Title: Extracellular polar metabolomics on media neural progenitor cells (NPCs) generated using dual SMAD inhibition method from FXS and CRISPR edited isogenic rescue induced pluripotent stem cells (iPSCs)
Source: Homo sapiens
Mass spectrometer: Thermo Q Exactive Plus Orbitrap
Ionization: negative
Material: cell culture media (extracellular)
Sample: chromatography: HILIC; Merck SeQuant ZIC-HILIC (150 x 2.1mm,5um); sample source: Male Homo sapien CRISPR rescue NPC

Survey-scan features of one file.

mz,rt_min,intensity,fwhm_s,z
130.081,5.28,2.1e5,6,-
158.035,5.28,1.9e5,44,-
115.014,5.28,1.6e5,6,-
391.909,5.28,1.3e5,9,1
126.027,5.28,1.3e5,116,-
149.035,5.28,1.2e5,34,-
76.011,5.28,1.1e5,10,-
84.019,5.28,1.0e5,7,-
152.034,5.28,1.0e5,10,-
164.065,5.28,1.0e5,7,-
141.066,5.28,9.8e4,11,-
315.928,5.28,8.9e4,7,-
121.003,5.28,6.8e4,7,-
158.081,5.28,6.7e4,7,-
130.081,5.30,2.5e5,10,-
322.069,5.30,4.3e5,10,1
89.020,5.32,4.4e5,6,-
131.083,5.32,1.6e5,11,-
114.935,5.32,9.3e4,6,-
567.012,5.32,8.0e4,7,-
139.003,5.32,7.2e4,7,-
489.034,5.33,4.2e5,5,1
139.039,5.35,9.1e4,6,-
117.054,5.35,5.8e4,6,-
419.043,5.35,8.3e4,6,-
80.964,5.37,6.6e5,4,-
152.001,5.37,4.2e5,24,-
121.028,5.37,2.1e5,14,-
241.898,5.37,1.2e5,3,-
244.897,5.37,1.1e5,4,-
404.105,5.37,9.2e4,7,-
96.968,5.37,6.8e4,10,-
338.043,5.37,1.9e5,4,-
549.014,5.37,1.1e5,5,-
115.029,5.39,1.8e5,4,-
203.057,5.39,1.6e5,44,-
223.073,5.39,1.6e5,7,-
269.116,5.39,1.2e5,4,-
222.078,5.39,1.1e5,3,-
128.071,5.39,9.6e4,11,-
231.088,5.39,9.4e4,3,-
249.089,5.39,8.3e4,4,-
265.084,5.39,7.0e4,4,-
237.051,5.39,6.4e4,3,-
258.099,5.39,6.1e4,4,-
226.092,5.39,5.9e4,4,-
89.026,5.42,2.8e5,11,-
116.024,5.46,5.4e5,10,-
225.089,5.46,4.8e5,4,-
160.051,5.46,4.6e5,10,-
133.059,5.46,3.8e5,6,-
162.048,5.46,3.3e5,134,-
200.057,5.46,2.4e5,8,-
93.970,5.46,2.4e5,6,-
204.088,5.46,2.2e5,7,-
243.099,5.46,1.7e5,4,-
146.071,5.49,7.4e5,14,-
172.062,5.49,6.2e5,13,-
173.046,5.49,5.4e5,6,-
210.078,5.49,5.3e5,13,-
187.062,5.49,5.1e5,10,-
185.083,5.49,4.9e5,6,-
216.088,5.49,4.6e5,13,-
183.067,5.49,4.4e5,7,-
184.062,5.49,4.1e5,10,-
212.094,5.49,3.7e5,4,-
228.088,5.49,3.5e5,4,-
135.055,5.49,3.5e5,10,-
164.082,5.49,2.9e5,8,-
96.983,5.49,2.1e5,60,-
230.104,5.49,1.6e5,9,-
97.180,5.49,1.6e5,8,-
226.073,5.49,1.4e5,7,-
277.071,5.49,2.1e5,8,-
237.064,5.51,7.3e5,8,-
237.125,5.51,7.0e5,6,-
135.043,5.51,2.6e5,136,-
81.950,5.51,1.6e5,7,-
479.192,5.53,2.8e5,6,-
499.168,5.54,2.9e5,9,-
251.071,5.56,7.0e5,4,-
193.065,5.56,5.8e5,8,-
253.086,5.56,5.0e5,8,-
473.175,5.56,4.7e5,6,-
498.176,5.56,4.4e5,19,-
81.950,5.56,3.4e5,11,-
237.165,5.58,2.7e5,7,-
241.086,5.58,2.7e5,15,-
951.389,5.61,7.0e5,14,-
136.005,5.61,4.5e5,7,-
118.798,5.61,3.1e5,14,-
91.021,5.61,2.7e5,6,-
93.970,5.63,5.2e5,11,-
479.182,5.63,2.7e5,5,-
238.876,5.63,2.6e5,8,-
240.084,5.65,4.9e5,15,-
299.092,5.65,4.6e5,14,-
82.040,5.65,4.2e5,6,-
130.088,5.65,4.1e5,11,-
251.071,5.68,6.8e5,6,-
133.050,5.68,5.6e5,7,-
97.180,5.68,3.7e5,17,-
443.098,5.68,2.1e5,14,-
448.180,5.72,4.4e5,26,-
237.211,5.75,5.3e5,10,-
237.043,5.75,3.1e5,7,-
237.061,5.77,3.6e5,6,-
299.092,5.77,2.4e5,6,-
93.970,5.79,1.7e5,6,-
89.036,5.82,1.7e5,98,-
260.077,5.82,1.2e5,6,-
153.030,5.82,1.0e5,6,-
181.071,5.84,7.5e4,10,-
282.252,5.84,6.4e4,3,-
516.223,5.84,4.1e5,11,-
513.146,5.84,4.1e5,24,-
108.019,5.86,4.4e5,7,-
434.110,5.86,4.1e5,7,1
100.039,5.86,2.8e5,70,-
236.977,5.86,2.5e5,3,-
180.033,5.86,1.6e5,10,-
94.991,5.86,1.4e5,7,-
423.130,5.87,8.1e4,16,-
82.040,5.89,6.6e5,10,-
150.066,5.89,6.4e5,48,-
98.023,5.89,5.2e5,48,-
99.019,5.89,4.3e5,8,-
108.977,5.89,3.9e5,6,-
76.003,5.89,3.4e5,7,-
86.023,5.89,3.4e5,50,-
94.003,5.89,2.9e5,7,-
115.075,5.89,2.8e5,101,-
160.062,5.89,2.5e5,6,-
96.008,5.89,2.1e5,17,-
110.043,5.89,1.6e5,13,-
199.073,5.89,1.5e5,11,-
191.093,5.89,1.5e5,17,-
170.046,5.89,1.0e5,6,-
137.071,5.89,9.6e4,7,-
241.217,5.89,9.0e4,7,-
143.070,5.89,7.9e4,10,-
549.014,5.89,1.1e5,11,1
579.208,5.91,4.2e5,20,-
129.091,5.91,2.2e5,100,-
176.001,5.91,1.8e5,14,-
77.005,5.91,1.8e5,16,-
101.060,5.91,1.7e5,99,-
158.060,5.91,1.2e5,10,-
419.043,5.91,9.4e4,10,-
735.261,5.91,8.8e4,7,-
172.070,5.91,8.0e4,11,-
215.056,5.91,7.5e4,13,-
266.116,5.91,6.8e4,4,-
133.051,5.93,5.9e5,4,-
74.006,5.93,5.0e5,14,-
133.040,5.93,3.7e5,13,-
281.249,5.93,2.5e5,100,-
196.062,5.93,2.0e5,24,-
142.040,5.93,1.4e5,21,-
158.071,5.93,1.4e5,16,-
122.071,5.93,1.1e5,16,-
146.024,5.93,1.0e5,90,-
157.086,5.93,9.7e4,54,-
198.006,5.93,9.6e4,6,-
139.039,5.93,9.6e4,40,-
115.029,5.93,8.8e4,6,-
227.068,5.93,7.4e4,10,-
152.034,5.93,6.7e4,9,-
278.116,5.93,6.1e4,5,-
302.001,5.94,1.1e5,30,-
352.064,5.94,8.3e4,17,-
267.100,5.94,7.0e4,6,-
515.143,5.94,6.1e4,21,-
454.188,5.94,5.9e4,10,-
196.010,5.96,7.3e5,13,-
77.968,5.96,4.6e5,44,-
126.018,5.96,2.1e5,26,-
119.060,5.96,2.0e5,43,-
203.057,5.96,1.3e5,23,-
147.055,5.96,9.0e4,11,-
215.093,5.96,8.8e4,7,-
139.003,5.96,7.3e4,11,-
179.034,5.96,5.8e4,6,-
514.149,5.96,7.6e4,24,-
146.045,5.98,3.6e5,16,-
93.044,5.98,1.4e5,20,-
315.069,5.98,1.2e5,19,-
153.055,5.98,8.0e4,7,-
369.976,5.99,2.2e5,11,1
580.211,5.99,1.0e5,19,-
227.201,6.01,1.8e5,103,-
504.189,6.01,1.1e5,13,-
126.986,6.01,8.4e4,6,-
414.054,6.01,9.0e4,17,-
147.067,6.03,6.9e5,18,-
124.050,6.03,6.7e5,18,-
175.062,6.03,5.9e5,17,-
110.035,6.03,5.4e5,14,-
162.066,6.03,5.3e5,28,-
137.035,6.03,5.0e5,46,-
